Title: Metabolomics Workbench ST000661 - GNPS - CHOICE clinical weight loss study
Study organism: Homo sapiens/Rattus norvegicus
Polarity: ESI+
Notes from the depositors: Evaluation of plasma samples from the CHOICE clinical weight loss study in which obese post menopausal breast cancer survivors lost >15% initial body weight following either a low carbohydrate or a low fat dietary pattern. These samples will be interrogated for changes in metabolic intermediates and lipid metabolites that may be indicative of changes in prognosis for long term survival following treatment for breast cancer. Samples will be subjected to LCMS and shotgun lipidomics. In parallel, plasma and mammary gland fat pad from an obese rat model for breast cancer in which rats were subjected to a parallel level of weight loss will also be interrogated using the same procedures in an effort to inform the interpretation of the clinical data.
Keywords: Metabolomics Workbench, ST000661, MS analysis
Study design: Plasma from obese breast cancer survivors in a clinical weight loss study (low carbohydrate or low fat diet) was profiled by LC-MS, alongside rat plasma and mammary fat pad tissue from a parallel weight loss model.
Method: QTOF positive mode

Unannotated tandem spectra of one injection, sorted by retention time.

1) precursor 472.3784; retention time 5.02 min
strong (>30%): 432.3638 472.3751
medium (5-30%): 166.0640 167.0713 175.0224
weak (<5%): 138.0688 206.0783 412.0484

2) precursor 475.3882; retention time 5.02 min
strong (>30%): 59.0623 195.0363 433.3411 475.3862
medium (5-30%): 415.3896 457.4045
weak (<5%): 59.0769

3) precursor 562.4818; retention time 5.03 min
strong (>30%): 364.2498 502.3264 544.3445 562.4772
medium (5-30%): 100.1203 147.1191 205.0153 347.2603 363.2551 422.2936 446.3775 474.3352 484.3101 484.3255 484.3352 502.3473 544.3615
weak (<5%): 100.1090 181.0853 195.0401 210.0112

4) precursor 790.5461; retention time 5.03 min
strong (>30%): 790.5556
medium (5-30%): 293.2095 463.3022 493.2837 493.3219 605.5462 629.4730 649.5180
weak (<5%): 184.0731 275.2110 383.2612 403.2820 463.3544 493.2605 521.3459 599.6122 601.4530 603.5331 605.5775 629.5161 631.4935 702.4573 755.5121 772.5345 772.5862 773.5490 773.5793 788.0621

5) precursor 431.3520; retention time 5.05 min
strong (>30%): 195.0355 237.0829 431.3530
medium (5-30%): 116.9682 167.0713
weak (<5%): 57.0752 114.9510 134.9789 151.0769 165.0973 175.1113 177.0237 181.0857 189.0927 193.1208 207.0984 207.1236 217.1186 237.1702 315.2319 333.2487 385.3490 403.3600 413.3510 413.3672

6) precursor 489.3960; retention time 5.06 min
strong (>30%): 429.3793 447.3436 489.3971
medium (5-30%): 59.0643 133.0968 137.0568 139.0407 151.0431 163.0746 165.0903 167.0700 181.0512 195.0373 203.1371 207.1009 237.0735 419.3681 429.3605 431.3430 431.3557 447.3751 471.2667
weak (<5%): 59.0733 151.0786 447.4077

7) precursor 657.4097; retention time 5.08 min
strong (>30%): 195.0349 657.4101
medium (5-30%): 116.9689 616.1779
weak (<5%): 152.9884 165.0910 310.0522

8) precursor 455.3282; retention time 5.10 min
strong (>30%): 175.0151
medium (5-30%): 261.1216 315.1757 394.9596 409.3552 437.3403
weak (<5%): 57.0744 85.1056 149.0138 232.9938 315.1964 321.2251 397.3287 414.2709 437.3112

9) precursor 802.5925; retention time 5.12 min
strong (>30%): 784.5843 802.5875
medium (5-30%): 184.0730
weak (<5%): 185.0765 608.4653 617.5151 643.5245

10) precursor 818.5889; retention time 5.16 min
strong (>30%): 818.5865
medium (5-30%): 184.0733 759.4538 784.5857 800.5747
weak (<5%): 195.0339 222.0847 293.2099 339.2903 503.3387 519.4410 521.3497 521.4537 562.3523 605.4781 629.4811 631.4888 633.5817 635.4600 635.4830 689.3890 758.5179 760.5912 782.5620 783.5784 801.5326 801.5950 816.0447

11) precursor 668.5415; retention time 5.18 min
strong (>30%): 533.4164 615.4941 668.5414
medium (5-30%): 227.1268 339.2905 351.2551 437.3618 493.3850 493.4032 519.4415 550.4653 623.3124 627.3198 633.5101
weak (<5%): 95.0924 121.1014 149.1332 161.1315 269.1715 277.2169 368.2528 369.2619 451.3078 451.3205 519.4909 549.4828 631.5175 666.8316

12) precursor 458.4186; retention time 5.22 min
strong (>30%): 458.4175
medium (5-30%): 174.1482 325.3069
weak (<5%): 192.0646 423.3909
